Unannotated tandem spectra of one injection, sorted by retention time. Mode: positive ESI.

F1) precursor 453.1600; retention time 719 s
80.948 / 6
90.977 / 6
158.963 / 2
181.949 / 2
371.163 / 53
372.166 / 12
385.179 / 100
386.182 / 36
413.209 / 21
413.266 / 8

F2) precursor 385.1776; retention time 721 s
90.977 / 3
91.927 / 3
107.967 / 16
113.088 / 3
181.950 / 3
205.933 / 3
385.179 / 100

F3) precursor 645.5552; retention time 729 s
81.031 / 1
87.044 / 11
88.048 / 1
90.977 / 1
170.031 / 1
175.133 / 1
283.264 / 1
380.248 / 1
639.408 / 1
645.555 / 100

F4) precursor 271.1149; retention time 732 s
90.977 / 4
101.997 / 2
135.003 / 62
136.006 / 3
148.087 / 9
149.071 / 3
157.958 / 3
162.998 / 14
184.888 / 3
225.110 / 3
230.140 / 56
231.124 / 22
254.248 / 12
271.115 / 100

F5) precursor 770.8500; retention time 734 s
90.977 / 33
158.964 / 46
226.952 / 100
227.956 / 4
294.938 / 6
362.926 / 24
430.914 / 13

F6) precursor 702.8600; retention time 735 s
87.044 / 2
90.977 / 37
158.964 / 49
226.952 / 100
227.955 / 4
294.939 / 5
362.926 / 19
430.912 / 5

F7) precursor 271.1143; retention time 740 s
87.977 / 2
114.026 / 2
124.087 / 3
135.003 / 61
148.087 / 8
149.071 / 9
162.997 / 15
184.889 / 4
189.113 / 2
225.110 / 3
230.140 / 55
231.124 / 14
254.247 / 9
271.115 / 100

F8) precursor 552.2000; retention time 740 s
84.924 / 19
90.977 / 25
91.057 / 19
223.064 / 29
239.095 / 26
278.979 / 17
285.009 / 36
299.062 / 37
317.175 / 20
341.006 / 25
349.177 / 22
355.069 / 100
404.979 / 28
451.061 / 20

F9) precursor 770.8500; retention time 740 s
90.977 / 34
158.964 / 46
226.253 / 2
226.952 / 100
227.955 / 4
294.938 / 4
362.927 / 20
363.930 / 2
430.914 / 10

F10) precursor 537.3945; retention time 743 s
90.977 / 4
129.988 / 10
158.964 / 3
197.975 / 2
226.951 / 3
265.962 / 6
281.295 / 3
282.278 / 11
283.282 / 2
299.061 / 1
299.305 / 3
369.209 / 1
537.395 / 100

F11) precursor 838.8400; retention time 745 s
87.044 / 4
90.977 / 28
158.964 / 41
226.952 / 100
227.956 / 3
294.938 / 3
362.926 / 26
430.914 / 20

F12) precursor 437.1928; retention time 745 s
80.948 / 16
87.977 / 2
89.060 / 3
90.977 / 16
91.925 / 3
104.008 / 3
107.967 / 10
147.015 / 9
158.964 / 7
216.923 / 17
226.953 / 3
233.026 / 9
243.942 / 3
437.192 / 100

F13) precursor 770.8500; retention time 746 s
90.977 / 36
158.964 / 51
226.952 / 100
227.955 / 4
294.938 / 4
362.926 / 22
430.913 / 10

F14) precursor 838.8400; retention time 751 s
87.044 / 5
90.977 / 28
158.964 / 44
226.952 / 100
227.955 / 5
294.938 / 6
362.927 / 29
430.914 / 22
498.899 / 2

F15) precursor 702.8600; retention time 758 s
87.044 / 4
90.977 / 39
158.964 / 50
226.952 / 100
227.955 / 4
294.938 / 5
362.927 / 19
430.913 / 4

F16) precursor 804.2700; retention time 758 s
90.977 / 53
101.071 / 6
107.967 / 14
113.965 / 3
158.964 / 62
226.952 / 100
243.942 / 20
257.820 / 3
271.874 / 3
362.924 / 11
379.919 / 3
430.914 / 7
452.025 / 4
478.815 / 3

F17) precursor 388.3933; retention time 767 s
91.054 / 46
92.058 / 4
184.889 / 16
184.981 / 2
252.876 / 6
252.966 / 2
296.330 / 26
297.333 / 6
388.394 / 100

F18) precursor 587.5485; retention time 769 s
80.948 / 3
87.044 / 2
90.977 / 6
91.927 / 2
101.071 / 2
158.964 / 4
162.998 / 2
216.923 / 6
226.953 / 2
230.985 / 2
385.178 / 1
519.261 / 34
520.264 / 19
587.549 / 100

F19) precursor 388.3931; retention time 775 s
91.054 / 54
92.058 / 3
184.889 / 21
184.979 / 1
185.889 / 1
252.877 / 9
252.967 / 2
296.330 / 29
297.333 / 7
388.394 / 100

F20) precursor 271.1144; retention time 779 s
84.984 / 2
90.976 / 4
124.087 / 4
130.912 / 2
135.003 / 58
148.088 / 3
162.998 / 13
169.204 / 2
201.976 / 2
225.109 / 2
230.141 / 37
231.124 / 18
254.248 / 13
271.115 / 100

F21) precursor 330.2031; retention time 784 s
83.061 / 11
107.060 / 2
124.087 / 84
125.071 / 5
125.091 / 6
148.087 / 16
165.114 / 80
166.098 / 23
166.117 / 8
167.101 / 2
207.124 / 100
208.127 / 16
230.140 / 7
231.124 / 2

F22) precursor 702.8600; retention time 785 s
90.977 / 35
158.964 / 45
226.952 / 100
227.955 / 4
294.938 / 6
362.927 / 21
430.914 / 6

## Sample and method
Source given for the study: environmental samples
Instrument: Q Exactive
Preparation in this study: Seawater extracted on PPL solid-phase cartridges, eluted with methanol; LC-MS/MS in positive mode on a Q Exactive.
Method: positive mode
Extract: PPL solid-phase extraction
Material: seawater dissolved organic matter
Data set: Marine DOM Hawaii K-Bay Survey
Tags: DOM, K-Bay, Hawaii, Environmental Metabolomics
